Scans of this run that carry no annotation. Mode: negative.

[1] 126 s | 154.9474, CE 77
59.014=28.0;76.970=22.0;94.981=2.1;111.001=6.1;154.947=100.0

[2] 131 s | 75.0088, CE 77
72.993=1.6;75.009=100.0

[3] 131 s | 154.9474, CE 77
59.014=17.1;76.970=22.6;94.981=1.5;111.001=5.3;111.082=1.0;154.948=100.0

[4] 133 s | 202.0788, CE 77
59.014=5.9;121.030=100.0

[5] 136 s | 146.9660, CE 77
61.988=100.0

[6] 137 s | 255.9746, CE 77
61.988=4.3;79.957=10.5;96.960=26.4;170.997=100.0

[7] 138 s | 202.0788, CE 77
59.014=4.8;121.030=100.0

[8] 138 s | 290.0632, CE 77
61.988=100.0

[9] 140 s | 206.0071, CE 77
61.988=100.0

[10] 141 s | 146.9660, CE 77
61.988=100.0

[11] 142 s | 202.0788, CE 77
59.014=4.8;121.030=100.0

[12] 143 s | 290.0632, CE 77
61.988=100.0

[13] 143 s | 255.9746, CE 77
61.988=4.5;79.957=11.0;96.960=29.5;170.997=100.0

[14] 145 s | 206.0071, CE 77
61.988=100.0

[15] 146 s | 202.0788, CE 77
59.014=5.1;121.030=100.0

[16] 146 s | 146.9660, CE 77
61.988=100.0

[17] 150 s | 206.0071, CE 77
61.988=100.0

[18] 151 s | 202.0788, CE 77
59.014=5.0;121.030=100.0

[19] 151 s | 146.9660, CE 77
61.988=100.0

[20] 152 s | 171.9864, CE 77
61.988=100.0;87.009=12.9;101.981=4.7

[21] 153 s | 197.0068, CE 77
87.009=100.0;127.001=5.0

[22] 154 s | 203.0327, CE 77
59.014=6.0;105.113=4.9;121.030=100.0

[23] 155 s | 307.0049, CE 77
87.009=100.0;127.001=8.1;137.987=4.5;197.007=18.9

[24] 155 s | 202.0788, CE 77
59.014=6.0;121.030=100.0

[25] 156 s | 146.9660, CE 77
61.988=100.0

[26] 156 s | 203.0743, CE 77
88.892=8.8;121.030=100.0;124.896=8.3;197.824=10.2

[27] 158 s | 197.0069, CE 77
87.009=100.0;127.001=4.7

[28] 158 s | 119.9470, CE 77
61.988=100.0;79.957=46.5;119.947=6.4

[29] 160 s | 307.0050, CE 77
87.009=100.0;127.001=8.9;137.987=4.4;197.007=17.1

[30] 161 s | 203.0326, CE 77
49.561=9.6;52.611=9.1;64.541=9.8;64.761=9.5;76.821=9.3;87.755=9.4;103.677=12.0;121.030=100.0;147.376=10.4;155.255=9.3;162.565=11.0

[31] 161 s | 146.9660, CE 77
61.988=100.0

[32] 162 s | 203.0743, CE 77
49.999=14.9;73.023=14.2;83.013=14.0;108.988=13.6;116.083=15.0;121.030=100.0;131.156=14.3;160.911=15.9;176.841=12.3;195.252=13.3

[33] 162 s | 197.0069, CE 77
87.009=100.0;127.001=4.8

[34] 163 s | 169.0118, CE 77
87.009=100.0

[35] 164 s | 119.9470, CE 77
45.993=4.8;61.988=100.0;79.957=58.3;119.947=5.8

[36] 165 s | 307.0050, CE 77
61.988=4.3;87.009=100.0;127.001=9.0;137.987=4.8;197.007=17.4

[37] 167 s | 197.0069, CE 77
87.009=100.0;127.001=5.2

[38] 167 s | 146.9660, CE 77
61.988=100.0

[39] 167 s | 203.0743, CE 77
45.593=71.8;46.616=78.9;51.231=91.2;65.186=72.7;65.755=69.3;71.276=91.2;75.828=72.4;87.009=81.7;110.278=75.9;121.030=100.0;130.025=66.0;131.259=73.5

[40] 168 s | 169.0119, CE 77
87.009=100.0

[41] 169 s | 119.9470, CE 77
45.993=4.9;61.988=100.0;79.957=47.9;119.947=5.5

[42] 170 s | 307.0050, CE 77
87.009=100.0;127.001=8.7;137.987=4.8;197.007=16.7

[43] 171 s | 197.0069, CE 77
87.009=100.0;127.001=5.1

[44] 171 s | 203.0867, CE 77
46.100=88.5;46.137=95.0;49.175=85.4;56.211=86.5;59.014=90.8;78.820=100.0;84.404=78.5;89.695=75.8;95.250=90.0;115.043=86.5;163.231=76.1

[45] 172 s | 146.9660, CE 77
61.988=100.0

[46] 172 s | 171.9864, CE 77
61.988=100.0;87.009=13.3;101.981=4.3

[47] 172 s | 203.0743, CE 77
48.278=66.5;56.581=66.8;57.471=73.5;74.270=83.1;87.009=100.0;100.246=75.1;101.062=77.3;111.493=74.6;114.532=67.2;117.244=76.0

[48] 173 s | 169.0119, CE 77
87.009=100.0

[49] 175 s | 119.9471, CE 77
45.993=4.8;61.988=100.0;79.957=37.1;119.947=5.6

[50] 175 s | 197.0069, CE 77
87.009=100.0;122.000=11.5;127.001=4.8;139.003=5.5;154.026=14.8;165.005=7.8

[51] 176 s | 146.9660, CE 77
61.988=100.0

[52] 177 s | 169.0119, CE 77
87.009=100.0

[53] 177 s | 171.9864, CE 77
61.988=100.0;87.009=12.5;101.981=4.0

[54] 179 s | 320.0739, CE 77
61.988=100.0

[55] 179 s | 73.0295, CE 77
44.998=1.9;73.030=100.0

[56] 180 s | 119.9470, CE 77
61.988=100.0;79.957=27.0;119.947=6.6

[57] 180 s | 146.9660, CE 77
61.988=100.0

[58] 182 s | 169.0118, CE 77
87.009=100.0

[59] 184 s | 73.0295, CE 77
44.998=0.9;73.030=100.0

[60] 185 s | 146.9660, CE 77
61.988=100.0

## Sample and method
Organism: Mus musculus
Acquired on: Thermo orbitrap exploris 240
Sample: treatment: unlabeled BCAA; genotype: control (empty vector); material: differentiated brown adipocytes; chromatography: HILIC; ACQUITY UPLC BEH Amide (100 × 2.1mm, 1.7um)
Title: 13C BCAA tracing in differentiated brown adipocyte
